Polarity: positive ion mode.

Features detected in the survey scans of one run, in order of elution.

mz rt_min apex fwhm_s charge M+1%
145.049 0.56 1.1e4 2 - -
204.380 0.56 9.5e3 2 - -
134.118 0.57 4.1e4 2 - -
346.997 0.57 2.0e4 3 - -
392.999 0.57 7.0e3 2 - -
158.503 0.57 5.5e3 3 - -
191.982 0.57 5.4e3 2 - -
302.970 0.57 9.1e3 3 - -
285.981 0.57 6.1e3 2 - -
234.012 0.58 9.2e3 1 - -
96.044 0.58 7.6e3 2 - -
337.055 0.58 6.1e3 2 - -
87.026 0.58 5.4e3 2 - -
265.023 0.59 3.0e4 4 - -
135.029 0.59 7.7e3 2 - -
308.089 0.59 3.0e4 3 - -
324.044 0.59 2.0e4 2 1 12
272.967 0.60 2.4e4 3 - -
288.029 0.60 7.1e3 2 - -
206.021 0.60 6.9e3 2 - -
300.007 0.60 6.1e3 2 - -
401.064 0.60 6.0e3 2 - -
292.001 0.60 5.5e3 2 2 28
110.035 0.60 4.3e4 2 - -
137.898 0.60 3.3e4 2 - -
357.038 0.60 3.3e4 2 1 21
193.003 0.60 2.8e4 3 - -
205.021 0.60 2.7e4 3 - -
311.031 0.60 2.3e4 2 1 12
409.003 0.60 2.2e4 2 1 12
237.989 0.60 2.2e4 3 - -
295.064 0.60 1.4e4 3 - -
156.020 0.60 1.3e4 2 2 14
236.970 0.60 1.1e4 1 - -
160.030 0.60 1.1e4 3 - -
120.019 0.60 1.0e4 3 - -
108.513 0.60 9.2e3 3 - -
239.009 0.60 7.0e3 3 - -
341.058 0.60 6.5e3 2 - -
138.671 0.60 6.4e3 1 - -
94.040 0.60 6.0e3 3 - -
216.020 0.60 5.4e3 2 - -
374.029 0.61 2.3e4 2 - -
247.141 0.61 1.5e4 2 - -
117.519 0.61 1.1e4 3 - -
88.001 0.61 6.4e3 3 - -
499.030 0.61 6.0e3 2 - -
258.943 0.62 6.1e3 2 - -
347.022 0.63 6.6e3 4 - -
166.073 0.63 6.1e3 3 - -
404.016 0.63 6.0e3 4 - -
229.155 0.64 1.4e4 4 - -
128.951 0.65 2.2e4 80 - -
110.008 0.65 2.4e4 3 - -
282.122 0.66 5.5e4 3 1 12
150.077 0.67 1.8e4 3 - -
405.208 0.67 1.2e4 3 1 17
223.032 0.67 7.2e3 5 - -
221.014 0.68 7.3e3 3 - -
167.997 0.68 6.4e3 3 - -
130.050 0.68 3.8e4 3 - -
343.022 0.68 8.9e3 2 - -
172.014 0.68 8.0e3 2 - -
158.154 0.68 7.5e3 3 - -
366.035 0.68 5.5e3 3 1 33
236.995 0.69 5.2e4 3 - -
136.014 0.69 4.8e4 3 - -
110.035 0.69 3.1e4 2 - -
232.013 0.69 1.3e4 3 - -
320.031 0.69 1.0e4 2 - -
250.025 0.69 9.9e3 3 - -
273.041 0.69 9.6e3 2 - -
288.962 0.69 8.8e3 4 - -
255.003 0.69 7.8e3 3 - -
227.035 0.69 6.2e3 2 - -
209.022 0.69 5.3e3 3 - -
229.973 0.69 5.2e3 3 - -
241.156 0.70 1.0e4 6 1 17
255.006 0.70 8.5e3 4 - -
125.517 0.70 6.2e3 3 - -
84.044 0.70 5.7e3 3 - -
229.976 0.70 5.6e3 4 - -
198.025 0.70 5.5e3 4 - -
249.152 0.73 7.5e3 6 - -
281.089 0.73 5.7e3 4 - -
218.980 0.74 5.5e3 3 - -
141.960 0.75 3.3e4 77 - -
273.955 0.75 7.0e3 3 - -
165.047 0.76 5.9e3 12 - -
255.945 0.76 5.8e3 7 - -
203.036 0.78 6.1e3 3 - -
218.151 0.79 7.1e3 14 - -
118.122 0.79 6.1e3 14 - -
206.048 0.80 2.3e4 5 1 8
113.035 0.83 5.3e4 4 - -
346.019 0.83 1.4e4 5 - -
347.038 0.83 1.2e4 5 - -
380.995 0.83 1.0e4 5 1 10
181.026 0.83 8.2e3 3 - -
213.511 0.83 5.5e3 5 - -
171.536 0.83 3.2e4 5 2 14
162.530 0.83 2.3e4 5 2 12
313.051 0.83 2.2e4 5 1 22
203.007 0.83 1.8e4 3 - -
364.064 0.83 1.0e4 8 - -
210.018 0.83 9.7e3 5 - -
412.982 0.83 6.4e3 5 1 18
180.541 0.83 6.1e3 5 - -
261.057 0.84 4.0e4 7 1 10
264.051 0.84 1.9e4 4 2 21
192.008 0.84 1.3e4 5 - -
196.987 0.84 9.3e3 4 - -
573.099 0.84 7.0e3 3 1 32
405.059 0.85 9.8e3 4 2 31
268.060 0.85 2.1e4 3 1 14
464.098 0.86 1.9e4 3 1 21
156.980 0.86 5.6e3 4 - -
95.049 0.86 5.2e4 4 1 6
283.024 0.86 1.4e4 5 - -
338.055 0.86 5.2e3 3 - -
91.054 0.87 5.7e4 3 1 7
204.063 0.87 1.9e4 3 1 11
118.065 0.87 1.4e4 3 - -
121.064 0.87 1.2e4 3 1 11
317.996 0.87 9.8e3 4 1 14
266.033 0.87 4.3e4 3 - -
401.102 0.87 1.2e4 2 - -
220.029 0.87 7.2e3 3 - -
349.985 0.88 5.3e3 4 - -
230.187 0.89 5.7e3 5 - -
248.149 0.90 4.3e4 3 - -
360.023 0.90 8.3e3 4 - -
344.058 0.91 9.9e3 5 - -
322.076 0.91 9.4e3 5 - -
180.516 0.91 6.0e3 5 - -
189.007 0.92 2.6e4 3 - -
189.522 0.92 6.2e3 5 - -
132.102 0.92 3.6e4 3 1 8
173.030 0.92 7.1e3 3 - -
272.960 0.92 6.5e3 3 - -
86.096 0.93 3.3e4 3 1 6
216.053 0.93 3.0e4 3 - -
248.152 0.95 5.4e4 2 - -
249.152 0.95 5.6e3 5 - -
236.073 0.95 1.9e4 5 - -
218.151 0.96 7.1e3 8 1 15
176.038 0.98 2.4e4 3 - -
385.128 1.00 1.5e4 6 - -
300.007 1.00 8.5e3 4 - -
86.097 1.00 5.1e4 2 1 6
432.237 1.00 2.9e4 2 - -
301.145 1.00 2.8e4 3 - -
347.149 1.00 2.5e4 3 1 19
319.155 1.00 2.0e4 3 - -
470.185 1.00 1.6e4 3 1 19
399.113 1.00 1.3e4 3 - -
234.065 1.00 1.1e4 4 1 12
200.077 1.00 1.0e4 4 1 23
364.139 1.00 8.6e3 3 1 13
268.016 1.00 6.0e3 2 - -
360.180 1.00 6.0e3 3 1 18
651.107 1.01 7.0e3 5 1 39
454.221 1.01 6.3e3 3 - -
275.090 1.01 7.5e3 4 - -
213.985 1.02 5.2e4 2 - -
316.054 1.02 4.4e4 1 - -
241.980 1.02 4.0e4 2 - -
88.952 1.02 3.2e4 2 - -
77.038 1.02 2.0e4 1 - -
231.908 1.02 1.2e4 2 - -
91.054 1.02 1.1e4 1 - -
252.037 1.02 8.7e3 2 - -
101.950 1.02 6.0e3 52 - -
170.064 1.03 6.5e3 6 - -
327.057 1.03 8.0e3 6 - -
613.160 1.04 2.0e4 5 1 23
326.057 1.05 4.1e4 4 2 25
345.031 1.05 1.6e4 6 2 27
484.117 1.05 1.2e4 4 1 18
327.057 1.05 8.0e3 6 2 20
308.084 1.05 1.5e4 6 2 22
130.049 1.05 5.2e3 6 - -
318.073 1.06 5.4e3 3 - -
257.975 1.06 5.1e3 3 - -
127.050 1.09 6.0e3 2 - -
257.979 1.10 5.3e3 2 - -
159.969 1.11 1.1e4 76 - -
189.007 1.11 7.7e3 3 - -
185.023 1.11 5.3e3 8 - -
111.010 1.11 5.3e3 76 - -
220.023 1.12 5.7e3 7 - -
203.037 1.16 7.3e3 4 - -
311.125 1.16 5.2e3 4 - -
276.143 1.17 9.6e3 5 1 13
165.047 1.18 7.9e3 46 - -
185.115 1.19 5.4e3 7 - -
139.987 1.19 5.3e3 130 - -
231.910 1.20 5.4e3 3 - -
218.151 1.22 1.1e4 13 - -
255.942 1.22 8.2e3 3 - -
